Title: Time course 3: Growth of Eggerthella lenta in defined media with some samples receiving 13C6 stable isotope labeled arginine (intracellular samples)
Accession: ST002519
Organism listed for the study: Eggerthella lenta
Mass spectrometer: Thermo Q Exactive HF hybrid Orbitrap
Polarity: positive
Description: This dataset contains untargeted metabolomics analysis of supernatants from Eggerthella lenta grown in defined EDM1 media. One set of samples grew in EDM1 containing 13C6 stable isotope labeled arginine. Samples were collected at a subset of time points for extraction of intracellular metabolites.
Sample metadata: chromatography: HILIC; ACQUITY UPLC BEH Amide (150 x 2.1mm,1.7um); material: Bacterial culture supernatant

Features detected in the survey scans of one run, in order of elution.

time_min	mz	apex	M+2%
5.94	214.109	3.3e5	-
5.94	214.067	2.1e5	-
5.94	314.181	7.5e4	-
5.94	196.187	6.6e4	-
5.94	154.098	3.6e4	-
5.94	196.944	3.4e4	-
5.94	125.972	3.2e4	-
5.95	213.213	1.5e5	-
5.95	214.129	8.8e4	-
5.95	104.959	3.1e4	-
5.96	214.145	3.3e5	-
5.96	214.030	2.9e5	-
5.96	214.138	6.2e4	-
5.96	209.946	5.6e4	-
5.96	159.027	4.7e4	-
5.96	562.845	3.5e4	-
5.97	214.033	3.2e5	-
5.97	215.104	1.2e5	-
5.97	214.060	9.8e4	-
5.97	198.196	8.8e4	-
5.97	214.047	6.2e4	-
5.97	194.139	3.9e4	-
5.97	181.993	3.2e4	-
5.97	188.129	3.0e4	-
5.99	159.149	1.1e5	-
6.00	214.036	1.4e5	-
6.00	214.052	7.3e4	-
6.00	233.122	6.8e4	-
6.01	265.177	9.4e4	-
6.01	215.035	3.9e4	-
6.01	218.084	3.6e4	-
6.02	105.045	1.8e5	-
6.02	106.050	4.6e4	-
6.02	151.097	3.2e4	-
6.02	186.196	2.9e4	-
6.03	200.074	4.7e4	-
6.05	144.989	6.2e4	-
6.05	74.085	4.7e4	-
6.05	214.151	1.3e5	-
6.05	197.168	1.1e5	-
6.05	196.119	6.8e4	-
6.05	195.123	6.3e4	-
6.05	209.946	5.4e4	-
6.05	188.979	3.3e4	-
6.05	139.999	3.0e4	-
6.07	139.988	1.6e5	-
6.07	106.050	5.3e4	-
6.07	234.956	4.1e4	-
6.07	126.103	4.1e4	-
6.07	239.149	3.7e4	-
6.07	330.916	3.5e4	-
6.08	258.127	7.8e4	-
6.08	196.219	7.4e4	-
6.08	196.152	6.5e4	-
6.08	227.220	4.2e4	-
6.09	215.105	1.1e5	-
6.09	158.035	4.4e4	-
6.09	213.869	3.9e4	-
6.09	540.331	3.7e4	-
6.10	214.146	3.2e5	-
6.10	235.119	2.0e5	-
6.10	99.055	3.2e4	-
6.11	231.103	5.3e4	-
6.11	584.860	3.0e4	-
6.13	214.036	1.5e5	-
6.13	144.977	4.6e4	-
6.13	200.972	3.9e4	-
6.14	214.060	1.0e5	-
6.15	156.102	3.9e4	-
6.15	185.989	3.1e4	-
6.16	197.168	9.3e4	-
6.16	120.095	5.4e4	-
6.16	219.048	5.1e4	-
6.16	462.147	4.5e4	-
6.16	214.212	4.4e4	-
6.16	69.045	3.3e4	-
6.16	193.143	3.1e4	-
6.17	214.071	3.3e5	-
6.17	95.049	2.1e5	-
6.17	116.082	1.9e5	-
6.17	198.195	7.9e4	-
6.17	196.152	7.5e4	-
6.17	215.035	4.0e4	-
6.17	149.023	3.0e4	-
6.19	214.124	6.0e4	-
6.19	518.318	3.4e4	-
6.20	214.040	6.7e4	-
6.21	61.053	6.7e4	-
6.21	159.027	4.0e4	-
6.21	239.150	3.9e4	-
6.21	650.397	3.4e4	-
6.22	198.177	2.6e5	-
6.22	196.162	2.1e5	-
6.22	196.156	1.1e5	-
6.22	213.208	1.0e5	-
6.22	223.054	4.8e4	-
6.22	160.031	4.1e4	-
6.22	464.757	3.9e4	-
6.22	144.138	3.6e4	-
6.22	536.166	3.0e4	-
6.23	214.109	3.4e5	-
6.23	206.067	4.0e4	-
6.24	158.035	3.9e4	-
6.25	214.151	1.9e5	-
6.25	119.086	7.4e4	-
6.25	194.139	4.2e4	-
6.25	308.858	3.4e4	-
6.26	214.112	2.1e5	-
6.26	214.047	4.6e4	-
6.27	198.196	7.6e4	-
6.27	196.119	6.4e4	-
6.27	228.232	5.6e4	-
6.27	78.042	4.9e4	-
6.27	234.956	4.7e4	-
6.27	196.189	4.5e4	-
6.27	392.247	3.5e4	-
6.27	218.084	3.0e4	-
6.27	361.908	2.9e4	-
6.27	76.076	1.3e5	-
6.27	213.976	5.6e4	-
6.27	161.026	3.5e4	-
6.27	154.123	3.3e4	-
6.30	200.075	5.8e4	-
6.30	540.331	3.7e4	-
6.31	74.098	2.5e5	-
6.31	214.067	2.0e5	-
6.31	214.035	2.0e5	-
6.31	196.181	1.9e5	-
6.31	215.105	1.3e5	-
6.31	74.108	5.2e4	-
6.31	198.236	3.4e4	-
6.32	231.130	6.6e4	-
6.32	277.860	5.6e4	-
6.32	214.312	4.8e4	-
6.32	198.134	3.4e4	-
6.32	227.220	3.3e4	-
6.33	179.064	3.0e4	-
6.34	214.119	1.1e5	-
6.34	196.223	4.9e4	-
6.35	218.091	5.0e4	-
6.35	209.092	3.8e4	-
6.35	213.869	3.8e4	-
6.36	253.128	5.6e4	-
6.37	214.149	3.0e5	-
6.37	214.042	6.3e4	-
6.37	185.165	5.9e4	-
6.37	584.859	3.1e4	-
6.37	143.963	2.9e4	-
6.38	214.031	3.4e5	-
6.38	73.076	2.4e5	-
6.38	198.177	2.4e5	-
6.38	86.060	1.6e5	-
6.38	196.184	8.1e4	-
6.38	270.155	7.6e4	-
6.38	193.930	5.7e4	-
6.38	169.170	3.8e4	-
6.38	106.050	3.4e4	-
6.39	159.027	4.6e4	-
6.40	152.057	4.4e4	-
6.40	151.097	3.5e4	-
6.42	214.976	1.4e5	-
6.42	213.209	1.4e5	-
6.42	197.168	9.7e4	-
6.42	77.037	8.9e4	-
6.42	214.049	7.3e4	-
6.42	214.133	6.2e4	-
6.42	214.139	5.5e4	-
6.42	208.170	4.1e4	-
6.42	195.399	4.0e4	-
6.42	308.858	3.2e4	-
6.43	196.944	3.4e4	-
6.43	80.050	2.9e4	-
6.44	164.128	3.6e5	-
6.44	144.989	6.8e4	-
6.44	157.097	3.6e4	-
6.44	324.184	3.0e4	-
6.44	188.129	2.9e4	-
6.45	606.370	3.9e4	-
6.45	97.040	3.2e4	-
6.46	214.060	1.0e5	-
6.46	142.098	4.8e4	-
6.46	241.228	4.5e4	-
6.46	540.331	3.6e4	-
6.46	96.081	3.1e4	-
6.46	310.169	2.9e4	-
6.46	536.166	2.9e4	-
6.47	144.985	1.1e5	-
6.47	214.127	6.4e4	-
6.47	119.086	5.8e4	-
6.47	228.233	5.1e4	-
6.48	90.055	3.9e5	-
6.48	145.134	3.7e5	-
6.48	214.148	3.3e5	-
6.48	196.220	6.1e4	-
6.48	213.975	5.0e4	-
6.48	132.105	4.8e4	-
6.48	210.185	3.9e4	-
6.48	354.770	3.0e4	-
6.49	106.050	3.5e4	-
6.50	60.045	2.6e5	-
6.51	60.064	1.7e5	-
6.51	214.064	1.3e5	-
6.51	196.156	8.4e4	-
6.51	214.050	7.4e4	-
6.51	74.100	6.4e4	-
6.51	118.069	6.2e4	-
6.51	168.920	3.7e4	-
6.52	150.113	3.5e5	-
6.52	92.037	2.4e5	-
6.52	260.151	7.1e4	-
6.52	197.169	6.7e4	-
6.52	196.187	5.7e4	-
6.52	209.946	5.5e4	-
6.52	215.077	4.0e4	-
6.52	218.084	3.2e4	-
6.53	97.969	3.1e5	-
6.53	88.076	2.3e5	-
6.53	231.103	7.0e4	-
6.54	214.112	2.6e5	-
6.54	214.205	4.9e4	-
6.54	196.189	4.1e4	-
6.55	146.118	7.0e4	-
6.56	117.139	1.5e5	-
6.56	214.116	1.4e5	-
6.56	214.060	9.0e4	-
6.56	158.035	5.0e4	-
6.56	227.220	3.3e4	-
6.56	97.040	3.1e4	-
6.58	214.034	3.0e5	-
6.58	73.076	2.4e5	-
6.58	320.885	4.3e4	-
6.59	172.957	2.9e5	-
6.59	214.067	2.4e5	-
6.59	145.170	2.1e5	-
6.59	131.930	1.8e5	-
6.59	174.953	8.7e4	-
6.59	184.181	5.5e4	-
6.59	133.927	5.4e4	-
6.59	64.016	5.3e4	-
6.59	310.856	5.2e4	-
6.59	216.073	5.0e4	-
6.59	159.027	4.3e4	-
6.59	215.151	4.2e4	-
6.59	628.384	3.8e4	-
6.59	392.247	3.3e4	-
6.59	156.102	3.0e4	-
6.60	128.118	3.8e5	-
6.60	92.037	2.4e5	-
6.60	160.133	6.2e4	-
6.60	156.150	4.2e4	-
6.60	129.066	3.1e4	-
6.63	184.933	4.6e4	-
6.65	200.074	3.8e4	-
6.65	206.067	3.1e4	-
6.66	90.055	3.8e5	-
6.66	60.045	2.3e5	-
6.66	214.146	2.8e5	-
6.66	214.123	9.5e4	-
6.66	308.858	6.1e4	-
6.68	132.108	3.1e4	-
6.70	214.149	2.2e5	-
6.70	214.156	3.2e4	-
6.71	102.128	3.3e5	-
6.71	120.081	2.6e5	-
6.71	93.074	8.1e4	-
6.71	199.975	6.9e4	-
6.71	140.996	5.8e4	-
6.71	60.058	4.6e4	-
6.71	121.040	2.9e4	-
6.72	90.055	3.8e5	-
6.72	97.969	2.1e5	-
6.72	100.112	2.0e5	-
6.72	196.180	1.6e5	-
6.72	75.094	6.3e4	-
6.72	214.204	5.6e4	-
6.72	144.985	5.6e4	-
6.72	196.152	5.5e4	-
6.72	214.134	4.4e4	-
6.72	228.232	4.1e4	-
6.72	289.890	3.5e4	-
6.72	209.092	3.4e4	-
6.72	179.064	3.2e4	-
6.72	142.959	3.1e4	-
6.72	437.179	2.9e4	-
6.73	215.105	9.3e4	-
6.73	89.107	8.0e4	-
6.73	145.109	6.7e4	-
6.73	328.916	6.5e4	-
6.73	197.169	4.9e4	-
6.73	299.913	4.2e4	-
6.73	106.050	3.2e4	-
6.74	287.889	1.5e5	-
6.74	198.196	5.7e4	-
6.77	254.161	2.4e5	-
6.77	198.177	2.3e5	-
6.77	213.213	1.3e5	-
6.77	318.887	8.4e4	-
6.77	236.939	4.1e4	-
6.77	305.900	3.8e4	-
6.77	562.345	3.1e4	-
6.78	70.065	3.8e5	-
6.78	73.076	1.9e5	-
6.78	304.892	4.1e4	-
6.79	205.098	2.7e5	-
6.79	214.067	1.7e5	-
6.79	188.071	1.3e5	-
6.80	120.104	2.4e5	-
6.80	105.045	1.5e5	-
6.80	103.054	5.2e4	-
6.82	218.212	3.3e4	-
6.82	178.035	3.3e4	-
6.83	241.999	5.5e4	-
6.83	111.092	2.0e5	-
6.83	88.095	8.2e4	-
6.83	266.152	3.7e4	-
6.83	165.020	3.3e4	-
6.83	167.129	3.1e4	-
6.83	240.206	3.0e4	-
6.83	336.843	3.0e4	-
6.84	196.166	3.3e5	-
6.84	122.925	3.2e5	-
6.84	380.218	2.4e5	-
6.84	120.103	2.4e5	-
6.84	60.045	2.0e5	-
6.84	85.076	1.8e5	-
6.84	203.224	1.4e5	-
6.84	198.181	1.3e5	-
6.84	147.993	1.3e5	-
6.84	231.111	1.1e5	-
6.84	290.848	1.1e5	-
6.84	352.816	1.1e5	-
6.84	216.081	1.0e5	-
6.84	151.004	1.0e5	-
6.84	209.102	9.3e4	-
6.84	206.886	8.1e4	-
6.84	234.126	4.9e4	-
6.84	215.076	3.6e4	-
6.86	153.002	5.1e4	-
6.87	75.100	3.7e5	-
6.87	268.855	1.3e5	-
6.87	139.915	7.1e4	-
6.87	149.991	6.9e4	-
6.87	114.893	5.7e4	-
6.87	179.036	5.4e4	-
6.87	124.923	4.0e4	-
6.87	436.778	3.5e4	-
6.88	112.896	2.2e5	-
6.88	196.180	1.3e5	-
6.88	215.105	9.5e4	-
6.88	342.788	3.6e4	-
6.89	90.055	3.1e5	-
6.89	226.156	1.3e5	-
6.89	231.130	5.3e4	-
6.90	213.208	7.1e4	-
6.90	214.122	6.1e4	-
6.90	233.122	5.5e4	-
6.90	196.120	5.1e4	-
6.90	330.824	3.7e4	-
6.90	200.074	3.5e4	-
6.91	70.065	3.9e5	-
6.91	92.037	2.2e5	-
6.91	73.076	1.7e5	-
6.91	114.066	1.6e5	-
6.91	116.107	1.5e5	-
6.91	126.103	7.8e4	-
6.91	75.094	5.9e4	-
6.91	79.990	5.0e4	-
6.91	170.118	3.5e4	-
6.91	184.134	3.0e4	-
6.91	168.138	3.0e4	-
6.92	196.184	5.9e4	-
6.92	99.092	4.7e4	-
6.92	195.124	3.6e4	-
6.92	226.192	3.3e4	-
6.93	105.045	1.3e5	-
6.93	269.983	7.4e4	-
6.93	159.027	4.5e4	-
6.93	186.196	4.2e4	-
6.94	198.177	1.9e5	-
6.94	232.027	1.4e5	-
6.94	125.071	8.4e4	-
6.94	214.977	6.2e4	-
6.94	119.086	5.8e4	-
6.94	263.025	5.7e4	-
6.94	372.978	5.6e4	-
6.94	200.075	4.6e4	-
6.94	273.053	3.1e4	-
6.95	70.065	3.8e5	-
6.95	154.045	2.9e4	-
6.96	100.112	2.0e5	-
6.96	174.953	5.5e4	-
6.96	214.203	3.8e4	-
6.96	203.125	3.1e4	-
6.98	197.168	5.3e4	-
6.98	214.139	4.4e4	-
6.98	133.927	4.0e4	-
6.98	274.274	3.2e4	-
7.00	198.196	4.8e4	-
7.01	156.102	3.2e4	-
7.02	214.129	4.3e4	-
